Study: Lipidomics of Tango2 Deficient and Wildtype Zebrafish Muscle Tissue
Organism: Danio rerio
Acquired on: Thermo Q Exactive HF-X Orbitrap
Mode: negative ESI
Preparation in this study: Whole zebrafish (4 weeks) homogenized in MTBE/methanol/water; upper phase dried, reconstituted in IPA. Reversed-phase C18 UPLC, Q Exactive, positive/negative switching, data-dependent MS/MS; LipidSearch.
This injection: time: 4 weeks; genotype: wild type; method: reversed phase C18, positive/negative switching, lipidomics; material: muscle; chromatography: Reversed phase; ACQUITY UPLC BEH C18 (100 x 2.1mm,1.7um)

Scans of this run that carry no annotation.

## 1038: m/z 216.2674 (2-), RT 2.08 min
125.8725 100, 172.9924 65, 219.0733 29, 157.8629 26, 145.0264 22, 60.5694 12, 127.8698 9, 196.9852 9, 176.9970 8, 137.0152 8, 133.0452 8, 219.0522 8, 130.1673 7, 86.1170 7, 108.1247 6, 115.9537 6

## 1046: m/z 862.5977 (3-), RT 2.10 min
215.2749 100, 301.6609 14, 435.0187 11, 2370.5388 10, 2103.1614 9, 2225.3945 8, 649.0482 8, 2235.6038 8

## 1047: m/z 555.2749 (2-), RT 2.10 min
215.3440 100, 327.2335 65, 283.2428 33, 152.9948 27, 60.8352 14, 59.0127 14, 278.2228 10, 555.2714 10, 78.9580 9, 573.5025 8, 142.0711 7, 86.8363 7, 52.5003 7, 81.9274 7, 51.8921 7, 66.4561 6, 70.8307 6

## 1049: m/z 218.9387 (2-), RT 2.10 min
215.6434 100, 174.9895 94, 199.0005 83, 178.9921 62, 198.9821 58, 215.6696 52, 190.9903 36, 170.9871 33, 175.0374 31, 60.7791 22, 199.0179 21, 154.9928 18, 89.0235 17, 132.9903 17, 60.7821 16, 215.0110 14, 55.5046 13, 129.7054 13, 96.4372 13, 62.2047 13, 87.3909 12, 57.4589 12

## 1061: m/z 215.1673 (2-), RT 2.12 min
125.8724 100, 194.9879 67, 166.9916 31, 157.8625 23, 182.8593 18, 195.0068 17, 197.1178 16, 171.1022 15, 128.9953 14, 153.1284 14, 60.9236 13, 215.1656 13, 159.0424 12, 127.8693 10, 116.9955 10, 126.8801 9, 122.8934 7, 151.1814 7, 75.8277 7, 132.1847 6, 60.9206 6, 57.0336 6, 184.1087 6, 72.7195 6

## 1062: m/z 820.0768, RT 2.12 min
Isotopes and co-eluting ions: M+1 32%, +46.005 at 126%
820.0733 100, 301.7039 41, 60.9177 31, 60.9210 29, 701.9120 22, 357.1474 16, 347.8611 16, 58.0320 16, 550.1877 15, 73.0924 15

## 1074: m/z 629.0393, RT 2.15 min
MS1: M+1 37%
629.0391 100, 215.0350 13, 215.0620 9, 60.9245 4, 61.9873 3, 609.0361 2, 208.2337 2, 553.9761 1, 227.0037 1, 347.0115 1, 63.8896 1, 135.1092 1

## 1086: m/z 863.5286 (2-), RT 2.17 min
435.0189 100, 702.2426 50, 387.0223 43, 580.0474 41, 799.8021 35, 367.0122 35, 178.2504 33, 858.1714 33, 232.4308 33, 319.5243 33, 179.7116 33

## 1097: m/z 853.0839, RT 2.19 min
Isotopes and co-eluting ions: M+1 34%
853.0813 100, 213.0154 30, 541.2919 19, 661.8944 16, 163.9378 14

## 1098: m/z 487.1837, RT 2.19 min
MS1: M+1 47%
259.1070 100, 73.0398 76, 487.1824 63, 85.0397 12, 173.0581 11, 426.9792 8, 301.1155 7, 180.0082 6, 291.9965 6, 101.8759 6

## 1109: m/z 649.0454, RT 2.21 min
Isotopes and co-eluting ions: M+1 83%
649.0462 100, 215.1873 20, 435.0226 18, 301.7023 3, 213.0150 2, 367.0188 2, 387.0256 2, 580.0550 2, 347.0109 2, 478.7986 2, 200.8820 1

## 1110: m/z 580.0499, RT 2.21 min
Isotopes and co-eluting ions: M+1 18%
580.0499 100, 367.0344 9, 215.1653 6, 215.1918 5, 491.0482 2, 560.0431 2, 559.0351 1, 511.0440 1, 95.0366 1, 303.1230 1

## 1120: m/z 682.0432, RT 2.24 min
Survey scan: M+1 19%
453.0334 100, 682.0439 43, 213.0144 28, 143.0105 17, 650.0576 7, 239.0125 5, 62.0346 4, 398.9906 4, 386.0805 3, 112.0238 3

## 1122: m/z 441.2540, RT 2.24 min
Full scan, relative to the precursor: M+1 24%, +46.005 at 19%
441.2537 100, 96.9591 40, 215.9084 8, 215.8819 7, 420.9916 4, 79.9561 2, 122.9748 2, 400.9870 2, 80.0500 1, 357.9331 1, 162.8209 1

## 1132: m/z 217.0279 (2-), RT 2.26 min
172.9926 100, 127.8694 57, 145.0262 40, 197.0037 18, 68.9948 16, 159.8600 15, 219.0402 13, 176.9963 11, 196.9854 10, 219.0720 10, 166.9938 10, 60.9266 9, 184.8590 9, 60.9235 9, 156.8949 8, 65.7414 7, 133.0456 7, 76.0238 7, 213.1681 7, 51.1807 7, 100.2317 7, 149.6728 7, 135.8843 7, 79.9098 6, 86.4520 6, 150.8207 6

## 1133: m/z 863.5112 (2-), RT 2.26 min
435.0208 100, 301.7036 99, 702.2360 55, 383.4431 38, 146.1110 36, 1533.6376 36, 213.0134 36, 179.8185 33, 649.0477 33, 702.3620 32, 580.0472 32, 265.5489 32, 323.4801 31

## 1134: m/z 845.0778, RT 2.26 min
845.0717 100, 60.9194 65, 702.2531 47, 774.4269 37, 610.4775 33, 206.0079 30, 134.8698 27

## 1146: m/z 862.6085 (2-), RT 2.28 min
60.9198 100, 213.0150 84, 702.5276 83, 155.2905 45, 340.1571 44, 134.4812 43, 105.2376 40, 82.4678 37, 79.2937 36, 134.3951 35, 338.5417 35

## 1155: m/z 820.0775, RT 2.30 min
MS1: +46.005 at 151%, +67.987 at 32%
820.0837 100, 217.7556 26, 269.3253 14, 346.0263 14, 70.9032 14, 59.9835 14, 72.1070 13, 178.8146 12, 784.4583 12, 261.8810 12

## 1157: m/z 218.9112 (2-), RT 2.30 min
174.9900 100, 198.9998 61, 178.9927 52, 198.9817 41, 175.0370 34, 170.9875 31, 60.5702 24, 190.9897 24, 135.0243 20, 160.8420 13, 132.9902 13, 161.6491 13, 139.3163 12, 56.4748 11, 74.7443 11, 119.8912 11, 154.9906 11

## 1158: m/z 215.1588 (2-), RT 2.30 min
125.8725 100, 194.9873 61, 157.8628 31, 166.9923 28, 182.8598 26, 219.1031 26, 128.9955 16, 153.1281 15, 197.1177 13, 171.1019 12, 195.0061 12, 159.0423 11, 60.5699 8, 175.0016 7, 126.8796 7, 127.8696 6, 165.9688 5, 76.4809 5, 59.0131 5, 167.0068 5

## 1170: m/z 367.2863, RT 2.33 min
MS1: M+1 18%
367.2869 100, 323.2966 26, 349.2747 23, 347.0139 21, 327.0068 14, 96.9592 9, 305.2857 6, 251.2909 3, 318.9845 3, 306.9828 2

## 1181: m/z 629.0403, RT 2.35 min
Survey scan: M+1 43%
629.0392 100, 61.9874 3, 609.0348 2, 424.3385 2, 450.2845 1, 54.0804 1

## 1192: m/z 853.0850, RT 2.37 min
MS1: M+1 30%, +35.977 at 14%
853.0905 100, 218.2179 67, 60.6008 22, 301.6619 14, 67.7082 13, 168.6459 13, 289.4625 13, 82.2204 12, 74.4526 11

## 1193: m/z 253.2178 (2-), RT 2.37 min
253.2176 100, 215.6040 12, 232.9821 4, 217.8497 2, 204.9902 2, 60.7885 2, 233.0063 1, 212.9973 1, 212.8683 1, 215.5818 1, 227.7169 1, 94.8632 1, 94.9037 1, 60.7920 1

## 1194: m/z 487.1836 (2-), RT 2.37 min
259.1063 100, 73.0397 66, 487.1822 56, 215.6045 49, 215.5783 15, 60.7879 14, 85.0399 9, 173.0573 7, 406.9882 6, 155.4268 6, 104.2282 5, 283.5319 5, 72.0300 5, 302.7316 5, 225.5349 5, 259.0753 4

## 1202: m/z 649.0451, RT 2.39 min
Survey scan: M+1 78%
649.0463 100, 435.0232 16, 215.1793 11, 215.2061 7, 629.0394 3, 213.0134 3, 367.0197 2, 347.0131 2, 200.8824 2, 186.8656 2, 580.0516 2, 78.9580 2, 387.0257 2, 275.9637 1, 452.3657 1, 635.5184 1

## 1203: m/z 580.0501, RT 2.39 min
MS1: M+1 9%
580.0502 100, 367.0352 9, 560.0441 2, 559.0369 1, 491.0483 1, 347.0265 1, 83.1131 1

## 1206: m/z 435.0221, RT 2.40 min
435.0233 100, 215.9452 6, 415.0225 2, 347.0108 2, 327.0053 2, 367.0180 1, 374.9890 1, 395.0144 1, 152.9942 1, 73.0887 1

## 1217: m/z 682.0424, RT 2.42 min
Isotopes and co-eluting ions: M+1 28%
453.0341 100, 682.0402 46, 213.0137 36, 143.0107 24, 650.0540 9, 239.0112 6, 229.0101 4, 395.2597 4, 185.0819 4

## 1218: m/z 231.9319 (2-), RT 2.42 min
175.9414 100, 99.9248 93, 187.9420 63, 116.9278 54, 186.9340 54, 143.9514 53, 115.9198 52, 100.9326 33, 142.9435 31, 84.9376 29, 129.9359 27, 144.9228 23, 127.8694 17, 157.9306 16, 218.6893 16, 218.9257 11, 147.9459 11, 113.9405 11, 128.9278 7, 85.9458 7, 181.8978 6, 159.0430 6, 160.0457 6, 60.5803 6, 64.0417 5, 50.9836 5, 84.7606 5, 84.9326 4, 54.4250 4, 66.5056 4

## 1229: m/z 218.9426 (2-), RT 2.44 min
174.9894 100, 198.9998 58, 178.9927 47, 198.9814 45, 160.8413 40, 190.9905 29, 170.9874 26, 175.0371 22, 129.8670 18, 201.8345 17, 154.9922 15, 60.9246 15, 60.9216 14, 132.9897 14, 72.9424 14, 127.0374 12, 125.6871 10, 111.3242 10

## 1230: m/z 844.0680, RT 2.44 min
325.1847 100, 60.9190 68, 702.2834 60, 60.9223 39, 760.1898 37, 96.1180 31

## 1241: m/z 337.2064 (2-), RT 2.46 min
337.2069 100, 96.9592 38, 216.0301 18, 316.9882 7, 60.7360 4, 266.9876 3, 296.9969 2, 276.9907 2, 79.9561 2, 257.7421 2, 264.7576 2, 132.6963 2, 53.2029 1

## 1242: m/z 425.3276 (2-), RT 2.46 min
425.3277 100, 216.0307 35, 363.3284 25, 407.3167 20, 216.0044 16, 87.0076 15, 379.3240 11, 385.0045 11, 96.9591 10, 405.0136 10, 60.7329 8, 364.9832 6, 339.2910 6, 351.2926 6, 389.3074 6, 60.7358 6, 381.3359 5, 278.0423 5, 296.8481 5, 131.0640 5, 73.0282 5, 92.7001 5, 149.0466 5, 112.5979 4, 90.7228 4, 93.0453 4

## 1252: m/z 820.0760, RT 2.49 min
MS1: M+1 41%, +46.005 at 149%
820.0712 100, 219.0162 68, 584.0475 16, 618.1445 14, 370.4580 14, 116.9646 12, 100.9945 12

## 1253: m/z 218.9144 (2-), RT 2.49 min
174.9898 100, 198.9998 62, 178.9924 42, 198.9818 41, 170.9869 32, 190.9915 30, 175.0374 28, 160.8409 20, 179.0103 15, 60.9220 15, 129.8669 14, 154.9921 13, 60.9331 12, 80.4556 11, 199.0170 11, 60.5698 11, 101.0819 10, 158.8918 10, 82.4621 10, 64.7847 9, 111.7845 9, 65.9535 9

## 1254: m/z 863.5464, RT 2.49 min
60.9203 100, 213.0152 74, 476.5446 46, 523.0859 38, 75.9388 37

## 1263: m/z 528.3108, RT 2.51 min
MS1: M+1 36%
303.2334 100, 259.2424 10, 78.9580 9, 242.0800 6, 279.2334 5, 59.0128 5, 303.2733 5, 224.0695 5, 168.0431 4, 60.9261 3, 301.7250 3, 243.2247 3, 60.9292 3, 54.0583 2, 290.7961 2, 72.0650 2, 152.9953 2

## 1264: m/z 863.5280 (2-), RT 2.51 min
215.2979 100, 435.0193 25, 215.2723 14, 580.0524 10, 367.0186 10, 564.3727 9, 650.0526 9, 1220.2979 8, 344.6142 8, 127.4957 7
